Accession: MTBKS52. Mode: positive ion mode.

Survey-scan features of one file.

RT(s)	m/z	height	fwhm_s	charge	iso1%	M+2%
804	541.201	3.6e1	5	-	-	-
804	241.892	1.6e1	5	-	-	-
805	965.536	2.3e1	3	-	-	-
805	966.551	1.4e1	5	-	-	-
805	102.515	8.1e0	4	-	-	-
805	304.985	2.3e1	10	-	-	-
805	145.957	1.6e1	5	-	-	-
805	101.511	1.2e1	14	-	-	-
806	223.997	2.4e1	24	-	-	-
806	102.134	8.5e0	6	-	-	-
806	201.022	8.0e0	8	-	-	-
807	241.896	2.2e1	3	-	-	-
807	506.256	1.6e1	6	-	-	-
807	179.003	1.1e1	4	-	-	-
807	291.611	9.1e0	6	-	-	-
807	540.195	2.3e1	5	-	-	-
807	542.206	1.4e1	6	-	-	-
808	965.549	2.3e1	3	-	-	-
808	457.234	1.7e1	4	-	-	-
808	138.980	1.0e1	8	-	-	-
808	141.965	4.8e1	9	-	-	-
808	284.924	1.2e1	6	-	-	-
808	467.267	7.8e0	3	-	-	-
809	639.124	1.8e1	9	-	-	-
809	137.972	1.1e1	5	-	-	-
810	186.984	3.3e1	5	-	-	-
810	115.970	2.9e1	58	-	-	-
810	101.077	2.1e1	9	-	-	-
810	144.983	1.2e1	7	-	-	-
810	149.034	8.1e0	4	-	-	-
810	112.972	9.1e0	5	-	-	-
810	183.970	7.1e0	3	-	-	-
811	336.334	3.1e1	4	-	-	-
811	491.295	2.4e1	6	-	-	-
811	184.992	4.4e1	4	-	-	-
811	245.886	1.4e1	4	-	-	-
812	511.240	9.9e0	3	-	-	-
812	113.967	2.0e1	13	-	-	-
813	639.155	1.7e1	3	-	-	-
813	580.217	7.1e0	4	-	-	-
814	182.973	3.2e1	4	-	-	-
814	270.604	1.4e1	7	-	-	-
814	111.121	1.0e1	4	-	-	-
814	269.987	9.1e0	3	-	-	-
815	114.018	9.1e0	6	-	-	-
815	113.972	2.1e1	6	-	-	-
815	538.210	1.2e1	3	-	-	-
816	291.615	1.4e1	5	-	-	-
816	185.991	9.0e0	3	-	-	-
816	100.964	7.1e0	5	-	-	-
817	399.333	1.1e1	7	-	-	-
817	117.967	1.1e1	8	-	-	-
818	290.617	2.7e1	6	-	-	-
818	443.337	1.9e1	4	-	-	-
818	142.993	1.8e1	5	-	-	-
818	536.201	1.8e1	3	-	-	-
818	145.958	1.8e1	3	-	-	-
819	302.988	3.7e1	11	-	-	-
819	641.136	1.0e1	3	-	-	-
819	243.890	3.2e1	4	-	-	-
820	540.210	2.6e1	3	-	-	-
820	137.967	1.2e1	4	-	-	-
820	591.089	8.1e0	5	-	-	-
820	578.203	1.7e1	4	-	-	-
821	483.286	4.7e1	8	-	-	-
821	141.001	3.3e1	16	-	-	-
821	145.961	2.1e1	7	-	-	-
822	165.996	2.1e1	8	-	-	-
822	142.997	1.8e1	4	-	-	-
822	117.964	1.2e1	4	-	-	-
822	467.278	1.1e1	3	-	-	-
823	539.205	5.5e1	5	-	-	-
823	110.022	2.2e1	4	-	-	-
823	491.182	1.6e1	3	-	-	-
823	138.981	1.3e1	4	-	-	-
823	525.392	1.0e1	5	-	-	-
824	512.428	2.2e1	4	-	-	-
824	747.596	9.1e0	7	-	-	-
825	482.423	1.6e1	5	-	-	-
825	524.380	2.6e1	6	-	-	-
825	101.078	2.5e1	6	-	-	-
825	284.923	1.9e1	3	-	-	-
825	493.161	1.1e1	4	-	-	-
825	377.331	9.1e0	7	-	-	-
826	141.966	4.1e1	5	-	-	-
826	424.380	9.1e0	4	-	-	-
826	527.446	8.1e0	3	-	-	-
827	112.970	8.1e0	7	-	-	-
827	165.992	1.8e1	3	-	-	-
828	435.260	1.8e1	4	-	-	-
828	385.297	1.2e1	4	-	-	-
828	185.995	8.1e0	8	-	-	-
829	102.097	1.1e1	7	-	-	-
829	138.978	1.1e1	5	-	-	-
829	256.928	1.0e1	5	-	-	-
829	457.253	9.1e0	4	-	-	-
829	110.021	2.4e1	6	-	-	-
829	418.245	1.3e1	9	-	-	-
830	154.968	1.3e1	5	-	-	-
831	223.996	2.5e1	11	-	-	-
831	241.895	2.3e1	8	-	-	-
831	101.510	1.4e1	6	-	-	-
831	101.012	1.1e1	8	-	-	-
831	156.996	1.1e1	6	-	-	-
831	144.990	1.1e1	6	-	-	-
831	244.899	1.0e1	3	-	-	-
832	491.182	1.3e1	5	-	-	-
832	140.998	4.1e1	15	-	-	-
833	263.247	2.1e1	8	-	-	-
833	110.027	1.9e1	4	-	-	-
833	128.960	7.1e0	6	-	-	-
834	154.973	1.8e1	7	-	-	-
834	570.500	1.4e1	6	-	-	-
834	114.019	1.2e1	14	-	-	-
835	112.522	3.4e1	76	-	-	-
835	117.963	1.4e1	4	-	-	-
835	101.010	1.1e1	5	-	-	-
835	243.898	4.5e1	5	-	-	-
836	113.021	2.9e1	6	-	-	-
836	158.971	1.7e1	3	-	-	-
836	100.959	7.3e0	6	-	-	-
838	790.598	1.2e1	7	-	-	-
838	110.023	2.0e1	11	-	-	-
838	125.971	1.3e1	8	-	-	-
838	102.130	1.1e1	4	-	-	-
839	284.924	2.0e1	15	-	-	-
839	113.969	1.2e1	7	-	-	-
839	111.525	5.4e1	17	-	-	-
839	125.975	1.0e1	5	-	-	-
840	496.442	1.1e1	4	-	-	-
840	223.999	2.9e1	7	-	-	-
840	241.896	1.6e1	6	-	-	-
840	183.964	9.4e0	4	-	-	-
841	575.432	8.3e0	4	-	-	-
842	145.959	2.1e1	10	-	-	-
842	263.250	1.6e1	3	-	-	-
842	138.982	1.3e1	3	-	-	-
842	114.019	9.2e0	4	-	-	-
842	438.384	9.1e0	3	-	-	-
842	331.295	7.1e0	9	-	-	-
842	113.021	3.1e1	22	-	-	-
843	482.430	1.2e1	7	-	-	-
843	179.004	8.1e0	8	-	-	-
844	467.285	2.0e1	6	-	-	-
844	966.553	1.1e1	4	-	-	-
844	117.966	1.3e1	5	-	-	-
844	484.291	1.0e1	7	-	-	-
844	313.915	9.2e0	4	-	-	-
845	685.143	1.0e1	5	-	-	-
845	149.025	7.1e0	4	-	-	-
845	243.897	4.2e1	4	-	-	-
845	143.965	4.0e1	4	-	-	-
845	290.622	2.7e1	5	-	-	-
845	245.889	2.1e1	5	-	-	-
846	570.472	2.0e1	2	-	-	-
846	483.292	3.7e1	6	-	-	-
846	146.998	9.1e0	5	-	-	-
846	747.575	8.1e0	4	-	-	-
847	291.614	1.5e1	4	-	-	-
847	378.363	1.0e1	6	-	-	-
847	153.965	1.0e1	4	-	-	-
847	141.990	3.8e1	8	-	-	-
847	540.210	3.7e1	4	-	-	-
847	333.157	2.4e1	5	-	-	-
847	332.154	1.8e1	5	-	-	-
847	374.310	9.5e0	4	-	-	-
847	418.274	9.1e0	3	-	-	-
847	137.134	8.8e0	2	-	-	-
848	541.203	4.9e1	4	-	-	-
848	182.972	4.6e1	9	1	11	-
848	337.289	2.7e1	3	-	-	-
848	271.108	3.4e1	4	-	-	-
848	261.230	2.1e1	10	-	-	-
848	113.969	1.5e1	11	-	-	-
848	101.509	1.4e1	5	-	-	-
849	417.255	2.6e1	8	-	-	-
849	570.463	1.9e1	6	-	-	-
849	506.273	1.9e1	4	-	-	-
849	263.249	1.8e1	6	-	-	-
849	634.630	9.1e0	5	-	-	-
849	166.001	1.6e1	4	-	-	-
849	614.504	1.5e1	2	-	-	-
849	114.021	1.3e1	3	-	-	-
850	966.559	1.1e1	4	-	-	-
850	397.384	1.1e1	5	-	-	-
850	547.186	8.1e0	4	-	-	-
850	195.143	8.1e0	3	-	-	-
850	483.286	4.1e1	12	-	-	-
851	687.150	1.3e1	3	-	-	-
851	271.103	3.9e1	6	-	-	-
851	223.995	2.5e1	8	-	-	-
851	100.015	2.4e1	52	-	-	-
852	101.075	2.9e1	30	-	-	-
852	270.608	2.7e1	7	-	-	-
852	542.208	2.2e1	6	-	-	-
852	965.551	1.7e1	11	-	-	-
852	141.988	4.4e1	5	-	-	-
852	245.890	2.1e1	5	-	-	-
852	537.206	1.8e1	6	-	-	-
852	271.609	1.5e1	6	-	-	-
